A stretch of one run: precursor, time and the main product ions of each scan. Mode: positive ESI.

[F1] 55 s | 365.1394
50-100%: 365.1370
15-50%: 282.1577 275.3377 178.0906 144.1021 126.0527 85.0273
0-15%: 283.1327 276.1414 250.0696 245.0564 244.1087 208.9991 181.0856 124.9924 110.0574 95.0584 84.0451

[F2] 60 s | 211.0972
50-100%: 149.0610 105.0335
15-50%: 86.9537 86.0951
0-15%: 199.1088 192.1018 173.9401 166.0214 163.0265 154.0633 150.1118 139.0350 131.0731 126.0547 124.0925 118.0617 115.0772 81.0436

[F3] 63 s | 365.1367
50-100%: 365.1376
0-15%: 363.1545 298.1283 292.1111 282.8676 276.1145 258.1125 257.7376 239.7646 220.1414 180.0845 156.0849 141.0484 140.1061 126.0547 122.0599 112.0453 84.0457

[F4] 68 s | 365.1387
50-100%: 365.1376
15-50%: 329.1767 149.0619 126.0540
0-15%: 311.0633 233.0801 230.0480 216.9296 212.0854 184.1755 170.0144 168.9675 158.0809 144.0811 138.0670 120.0840 113.1063 112.0432

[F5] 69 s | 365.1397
50-100%: 365.1400
15-50%: 166.0863 84.0442
0-15%: 363.1486 283.1141 281.1082 244.0582 225.1072 204.0931 182.0539 167.0880 148.0338 127.0587 126.0551 121.0791 119.0513 104.0705 86.0947

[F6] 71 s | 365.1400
50-100%: 365.1374
15-50%: 311.1638 126.0537
0-15%: 276.1467 258.1143 251.0978 219.0352 205.0853 201.0113 197.9674 188.0750 180.0853 176.9839 172.0771 170.0598 162.0789 121.0880 86.0977

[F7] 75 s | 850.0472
50-100%: 807.9978
15-50%: 808.9989
0-15%: 810.0058 807.8668 675.9833 563.9631 499.0171 319.9409 317.9250 284.1150 246.9168 245.9358 236.9609 212.9150 185.9464 173.0066 153.0044 146.0964

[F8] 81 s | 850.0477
50-100%: 808.0070
15-50%: 675.9765
0-15%: 810.0179 809.0004 695.9989 666.6320 563.9644 543.9680 523.9547 284.1163 250.9167 247.9282 247.0054 232.9231 227.9314 225.9272 212.9219 167.9396

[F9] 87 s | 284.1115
50-100%: 284.1114
0-15%: 268.1475 248.1162 248.0208 232.0685 223.1615 214.8956 214.1406 210.0715 197.0925 188.9228 184.9658 139.0604 138.0463 137.0695 127.0391 121.1013 94.0625

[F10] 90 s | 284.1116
50-100%: 284.1114
15-50%: 210.0741
0-15%: 266.1377 220.1336 195.0987 191.0193 163.1482 160.1093 154.0606 138.0488 137.0706 137.0469 133.0848 132.0609 125.0864 109.0716 109.0295 99.0455

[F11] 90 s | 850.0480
50-100%: 808.0017
15-50%: 809.0103
0-15%: 850.0471 810.0117 675.9797 655.9688 649.5910 563.9706 543.9596 451.9704 319.9352 299.9280 289.9440 247.9319 245.9379 228.9135 183.9541 175.9963

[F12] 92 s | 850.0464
50-100%: 808.0044
15-50%: 809.0108
0-15%: 850.0413 810.0022 807.9344 675.9871 675.4575 582.9843 563.9639 411.4124 263.9490 248.9170 246.9229 245.9352 232.9249 212.9125 185.9462 173.9932

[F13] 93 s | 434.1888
50-100%: 434.1906
0-15%: 323.1551 306.0188 302.0165 284.1123 266.0992 238.0609 201.1481 201.0657 201.0143 187.9420 169.0961 168.1414 142.0340 127.0886 126.0584 110.0924 98.0795

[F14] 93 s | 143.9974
50-100%: 84.9601
15-50%: 102.9688
0-15%: 127.0788 127.0406 126.0603 118.0617 101.0585 100.0509 85.0354

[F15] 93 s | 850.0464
50-100%: 808.0045
15-50%: 809.0011
0-15%: 850.0428 807.9351 695.9948 675.9850 655.9735 524.9226 339.9472 299.9261 248.9130 245.9364 229.9280 228.9102 227.9253 210.9203 154.9979 80.9476

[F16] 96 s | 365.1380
50-100%: 365.1408
0-15%: 347.1736 321.1624 308.1024 289.0888 286.0872 284.1197 281.1480 273.0735 253.0416 228.0266 203.0623 199.0417 172.8614 168.0101 164.0645 145.9804 85.0643

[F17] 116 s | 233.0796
50-100%: 233.0772
15-50%: 211.0122 187.0272 177.0137 166.9605 163.0249 162.0059 161.0131 145.0158 141.0624 116.9595 102.9455 88.0772 84.9583
0-15%: 183.0213 158.0650 96.0796 83.0502

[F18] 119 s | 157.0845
50-100%: 157.0827
15-50%: 112.0748
0-15%: 140.1037 128.0637 125.9848 114.0417 113.9644 102.9499 98.9532

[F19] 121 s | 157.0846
50-100%: 157.0866
15-50%: 141.9598 141.0934 131.9544 128.9479 125.0615 124.9743 114.9869 112.0765 99.0459 93.0702 79.0535
0-15%: 139.0974 128.0693 127.1070 114.0899 100.9912 84.9624

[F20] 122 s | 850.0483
50-100%: 808.0014
15-50%: 808.9978
0-15%: 850.0496 676.9910 675.9798 655.9861 543.9922 471.9607 335.9633 319.9352 268.9203 246.9157 245.9373 244.9337 228.9094 212.9129 175.9854 157.0475

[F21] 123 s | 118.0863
50-100%: 118.0851
0-15%: 83.0488

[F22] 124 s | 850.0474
50-100%: 808.0036
15-50%: 808.9982 675.9785
0-15%: 809.9967 807.9004 695.9739 694.0131 676.9806 655.9741 563.9611 431.9536 319.9312 299.9322 245.9364 227.9248 212.9188 171.9275 116.0322

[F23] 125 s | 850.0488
50-100%: 808.0009
0-15%: 810.0377 810.0020 809.0033 675.9747 319.9279 299.9355 269.9378 247.9353 245.9371 244.9217 232.9243 228.9106 225.9381 182.9662 175.9850 173.9806 155.9817

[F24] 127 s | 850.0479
50-100%: 808.0039
15-50%: 809.0042
0-15%: 850.0514 675.9963 655.9746 543.9556 523.9593 446.4876 320.9115 267.0213 254.9693 245.9363 228.9110 212.9183 207.9185 182.9732 151.9424 134.0205

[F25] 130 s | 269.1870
50-100%: 269.1883
15-50%: 179.1524 114.0646 109.0743
0-15%: 252.0904 208.0705 202.0033 198.1091 196.0294 194.0063 190.0520 181.0527 178.0121 168.9662 163.0733 163.0165 160.9939 133.0083

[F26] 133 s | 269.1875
50-100%: 251.1691 250.1458 222.1303 199.1055 162.1145 155.0807 113.9948 109.0750 95.0555
15-50%: 243.1079 210.1112 197.0117 181.9446 179.1087 120.9573 110.0684 103.0567 81.0709

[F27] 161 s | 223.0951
50-100%: 223.0951
0-15%: 206.1238 178.0481 176.1207 176.0700 173.0301 163.0406 149.1021 147.1247 139.0767 109.0742 107.0468 99.0449 98.9725 94.0645 91.0543 84.0814 81.0338

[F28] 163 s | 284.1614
50-100%: 114.0663
15-50%: 284.1630
0-15%: 276.1349 267.1701 265.1412 251.0836 227.0741 223.1054 209.1205 197.1308 193.1043 144.1031 137.0955 117.0596 115.0647 107.0876 107.0593 86.0702

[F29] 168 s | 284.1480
50-100%: 284.1483 172.0610 164.0712
0-15%: 282.1717 265.1444 240.1635 182.0806 173.0625 165.0753 146.0623 144.0656 142.0853 136.0755 134.0610 128.0711 126.0567 120.0823 82.0630

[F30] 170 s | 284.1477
50-100%: 284.1487
15-50%: 112.0870
0-15%: 282.1707 266.0992 265.1386 256.1133 248.0958 240.1944 222.1802 220.1005 196.1022 187.1272 172.0573 121.0272 113.0945 109.0767 99.0793 95.0863

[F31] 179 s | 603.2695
50-100%: 415.1659 245.0699 227.0603
15-50%: 416.1703 263.0805 209.0487
0-15%: 601.3182 433.1728 417.1633 281.0948 246.0764 228.0627 191.0376 189.0439 181.0516 171.0327 165.0232 153.0232

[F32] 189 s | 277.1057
50-100%: 277.1062
0-15%: 261.1832 232.1821 232.1221 230.1248 214.1075 199.0648 197.0242 175.0982 173.0679 168.0929 166.0940 149.1190 148.1107 148.0938 148.0756 105.0331 95.0879

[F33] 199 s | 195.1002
50-100%: 195.1014
15-50%: 159.1153 157.0531
0-15%: 180.0282 178.1306 169.1698 159.0108 142.0564 139.1124 136.0767 135.1195 135.0460 133.0502 124.1134 112.0293 109.0641 95.0470 85.0289

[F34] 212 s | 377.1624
50-100%: 258.1024
15-50%: 179.0015
0-15%: 313.0965 295.0869 277.0751 260.0964 259.1050 215.0225 209.0660 206.0889 197.0841 197.0124 191.0594 173.0488 165.9959 160.9916 147.9832 105.0334

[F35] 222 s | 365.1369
50-100%: 365.1351
15-50%: 363.1757
0-15%: 363.3132 363.2518 363.2137 351.2205 266.1925 265.1278 259.1104 244.1505 233.0768 207.0938 199.0947 165.0898 127.9913 123.0470 99.0430 83.0881

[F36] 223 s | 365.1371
50-100%: 365.1399
0-15%: 363.2148 363.1842 291.1649 277.1792 265.1412 252.0498 208.1389 171.0998 171.0290 134.0662 118.0286 116.0599 111.0865 109.1030 95.0858 89.9634 81.0712

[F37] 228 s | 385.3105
50-100%: 385.3095 255.2146 213.1655 145.1004 105.0701 95.0855 93.0708 81.0683
15-50%: 367.3033 349.2894 323.2724 211.0968 171.1169 159.1155 144.0921 121.1009 119.0853 85.0275

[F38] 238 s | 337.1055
50-100%: 337.1074 335.2200
0-15%: 321.2542 317.2163 285.2297 251.1241 229.1619 211.1362 206.1519 195.0123 176.0682 167.0914 161.0975 136.0746 130.0658 120.0793 103.0536 81.0685

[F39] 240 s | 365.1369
50-100%: 365.1340
15-50%: 105.0710
0-15%: 363.3151 359.2470 347.3194 295.0551 294.1782 252.1613 251.1295 227.0706 200.1529 163.0486 160.9934 149.0774 122.0965 120.9954 91.0536 83.0843

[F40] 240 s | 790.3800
50-100%: 409.1637 387.1807 121.0643 105.0699
15-50%: 410.1638 388.1842 267.1221
0-15%: 409.2560 403.2463 389.1820 129.0565 122.0655 111.0447 106.0727 93.0683 85.0281 83.0487 79.0519

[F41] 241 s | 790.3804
50-100%: 409.1644 387.1807 105.0702
15-50%: 388.1829 121.0647
0-15%: 410.1676 409.2581 404.2080 403.2466 389.1865 281.1014 267.1248 147.0635 129.0535 127.0400 122.0671 106.0744 79.0535

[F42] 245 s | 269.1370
50-100%: 269.1382
0-15%: 254.2544 249.1410 245.1527 235.2038 212.1436 200.0847 195.0727 170.1162 167.1100 145.0801 138.1027 137.0475 125.0943 122.1035 111.0802 97.0641 83.0480

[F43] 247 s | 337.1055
50-100%: 337.1083 335.2204
0-15%: 321.1208 319.1884 317.2161 250.1374 224.9276 224.2036 219.0938 215.0167 161.1315 149.0590 138.0654 135.0457 126.0496 119.0874 99.0821 79.0515

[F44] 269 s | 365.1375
50-100%: 365.1402
0-15%: 347.1876 330.2242 325.7169 299.2073 275.2078 217.0810 215.0662 197.0501 193.1227 141.0932 139.0075 134.0992 133.1020 125.1361 100.0658 95.0885 93.0697

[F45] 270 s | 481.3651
50-100%: 481.3644
15-50%: 199.1097 135.0899
0-15%: 444.2321 439.2978 233.0743 225.1153 213.1204 179.1080 165.0910 163.0862 149.0988 133.0821 132.0772 121.0733 109.0755 94.0491 93.0714

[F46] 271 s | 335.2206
50-100%: 335.2217
0-15%: 333.2209 320.2200 317.1724 294.2379 280.2324 270.1237 259.2044 247.0910 225.0772 195.1001 185.0856 154.0921 150.0661 149.0603 135.0800 125.0594 123.1154

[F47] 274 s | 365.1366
50-100%: 365.1402
15-50%: 363.2428
0-15%: 363.2163 322.2245 277.2154 277.1908 265.0777 251.1210 244.1332 232.0814 193.1213 139.0360 127.1177 115.0748 109.0289 107.0819 83.0480 81.0702

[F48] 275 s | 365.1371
50-100%: 365.1367
15-50%: 363.2124
0-15%: 363.2492 306.2065 296.0100 269.1595 213.1045 193.1200 187.0581 177.1299 153.1004 123.0783 120.0800 105.0327 97.1034 95.0858 85.0287 83.0895

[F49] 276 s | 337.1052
50-100%: 337.1072 335.2214
0-15%: 331.2317 317.2128 297.0245 277.1910 245.1469 243.1002 221.1188 208.1108 178.9998 177.0779 176.0681 158.0755 130.0669 111.0815 111.0467 91.0544

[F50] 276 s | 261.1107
50-100%: 261.1119
15-50%: 186.0739
0-15%: 234.0717 223.0470 216.1154 215.0360 207.1762 205.1233 203.1811 197.0580 197.0063 179.1791 149.0135 136.9347 130.0784 123.0168 107.0826 88.1112

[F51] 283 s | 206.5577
50-100%: 105.0339
15-50%: 197.0122 179.0026 160.9934
0-15%: 204.0596 196.1237 195.0482 184.0079 182.9803 165.9973 150.1296 147.9820 139.0721 128.0704 109.0620 79.0541 77.0603 77.0380

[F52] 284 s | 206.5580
50-100%: 105.0342
15-50%: 197.0111 179.0010 160.9909
0-15%: 199.0611 196.1227 194.9764 189.0462 182.9762 150.1308 149.0971 117.0041 109.1018 106.0356 94.0626 92.9838 84.9623 77.0377

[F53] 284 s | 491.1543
50-100%: 334.0980
15-50%: 335.0993 149.0615 105.0337
0-15%: 476.1029 389.0837 372.2173 371.0831 325.1619 215.0185 197.0134 179.0021 160.9924 150.0622 131.0840 109.1014 85.0273 77.0394

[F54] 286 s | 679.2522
50-100%: 365.1359
15-50%: 366.1421 337.1048
0-15%: 645.3853 620.2365 619.2233 485.2607 469.0449 371.0879 367.2670 339.1215 338.1086 337.0478 264.0877 228.1308 215.0200 197.0156 145.0959

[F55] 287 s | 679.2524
50-100%: 365.1371 337.1044
15-50%: 619.2252 366.1392
0-15%: 677.3950 677.1980 637.2354 469.0500 363.2014 338.1066 263.2378 249.0430 215.0234 209.0603 163.1144 160.9916 133.1035 95.0853

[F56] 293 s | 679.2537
50-100%: 365.1347
15-50%: 366.1447 337.1070
0-15%: 677.3751 620.2911 606.3207 500.3242 399.2586 375.2176 338.1092 290.2232 224.1271 218.1282 199.0487 175.1061 160.0132 95.0856 83.0487

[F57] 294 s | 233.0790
50-100%: 233.0816
0-15%: 215.1069 215.0260 197.1141 176.9810 167.9518 143.0523 115.9661 105.0348 99.0794 97.9936 91.0579

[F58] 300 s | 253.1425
50-100%: 253.1429
15-50%: 242.1816 237.2294 192.0830 169.0704 163.1521 163.0759 105.0387
0-15%: 236.2093 228.0974 216.0265 210.9330 191.1809 181.0547 159.1202 135.1186 117.0920 115.0728

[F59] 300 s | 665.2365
50-100%: 351.1216 337.1056
15-50%: 352.1243
0-15%: 663.4133 663.3323 606.2054 407.1930 388.2328 350.2142 338.1057 281.1097 260.0928 210.1162 177.1176 168.0996 166.0923 133.0850 107.0870

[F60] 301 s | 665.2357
50-100%: 351.1207 337.1050
15-50%: 352.1281 338.1070
0-15%: 663.4080 662.3958 662.1388 339.2485 221.1370 199.1250 188.1047 177.1141 155.1051 134.0876 133.0884 102.0696 89.0567 87.0431

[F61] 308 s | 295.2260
50-100%: 295.2267
15-50%: 255.2337 163.1136 143.1059 133.1047 93.0690
0-15%: 293.2111 277.2138 277.1592 267.8463 215.0398 212.9980 149.1265 126.0782 123.1119 118.9236 86.0975 79.0520

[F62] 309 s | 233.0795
50-100%: 233.0831
15-50%: 197.0135 105.0320
0-15%: 215.1333 210.1221 199.1054 189.0255 187.0589 173.0085 168.0970 167.9574 123.0817 109.1036 91.0533

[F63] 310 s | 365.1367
50-100%: 365.1391
15-50%: 327.1495
0-15%: 363.3300 363.2530 354.1720 347.2275 313.1349 295.1544 295.1087 268.1677 242.2036 234.1150 186.0056 145.1001 135.0779 133.1058 132.0846 97.1010

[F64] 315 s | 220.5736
50-100%: 105.0331
15-50%: 215.0240 197.0122 160.9890 77.0383
0-15%: 218.0682 198.0153 194.9766 179.0013 177.1599 167.9619 165.0950 153.8879 148.9869 146.1065 135.0832 106.0372 81.0353

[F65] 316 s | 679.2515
50-100%: 365.1368 337.1054
15-50%: 366.1438 338.1086
0-15%: 677.3417 661.4579 549.3467 367.1456 365.0749 353.2000 340.1276 339.1148 336.1943 335.2145 317.1813 189.0470 140.0688 105.0342

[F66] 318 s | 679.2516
50-100%: 365.1369 337.1057
15-50%: 366.1409 338.1088
0-15%: 677.4072 676.4018 549.3319 505.2928 393.9242 341.1490 339.1118 337.1822 335.1815 327.1829 229.0790 213.1142 171.1189 144.0761

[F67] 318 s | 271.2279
50-100%: 271.2293 113.0963 85.1007
15-50%: 235.2076 225.2221 217.1983 151.1487 133.1016 123.1168 111.1172 109.1011 97.1006 95.0869 83.0855 81.0700
0-15%: 253.2182 207.2120 179.1461

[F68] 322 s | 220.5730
50-100%: 105.0334
15-50%: 215.0199 197.0148
0-15%: 209.0680 204.1193 182.9765 179.0078 175.0954 165.9921 163.0572 160.9924 147.9853 106.0359 95.0119 93.0709 82.0377 81.0362 77.0406

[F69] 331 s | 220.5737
50-100%: 105.0337
15-50%: 215.0207 197.0136 179.0027 164.1118 160.9913 149.9955 97.0673 77.0387
0-15%: 187.0975 163.0733 155.0370 129.1167 123.0358 115.9638 114.9886 93.0684 85.0998

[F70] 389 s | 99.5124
50-100%: 97.0101
15-50%: 88.0040 87.0036
0-15%: 90.9482 83.9923

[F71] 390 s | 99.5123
50-100%: 98.0072 97.0100 88.0055
15-50%: 97.9530 97.1098 96.0113 88.9993
0-15%: 79.9953

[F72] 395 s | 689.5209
50-100%: 359.2448
15-50%: 360.2451 359.7470
0-15%: 479.2533 405.2136 361.2426 360.7456 358.2458 357.7496 356.2733 355.2758 354.2698 353.2687 241.1278 241.0210 240.1299 239.2404 208.9955

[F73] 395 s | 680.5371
50-100%: 353.2672
15-50%: 354.2706
0-15%: 677.4836 351.2646 350.7610 350.2589 331.2161 313.2071 295.1937 223.0499 131.0014 112.0282

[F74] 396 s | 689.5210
50-100%: 360.2429 359.2433
15-50%: 360.7458 359.7466 240.1312
0-15%: 479.2504 405.2209 361.2460 357.7466 356.2700 355.2717 354.2704 353.2704 313.2756 241.1283 241.0197 239.2348 208.9974

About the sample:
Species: Homo sapiens
MS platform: maXis
Run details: treatment: antibiotic use: <1 month; material: stool; clinical group: rotavirus vaccine non-responder; cesarean delivery: No; extract: 90% ethanol
Project: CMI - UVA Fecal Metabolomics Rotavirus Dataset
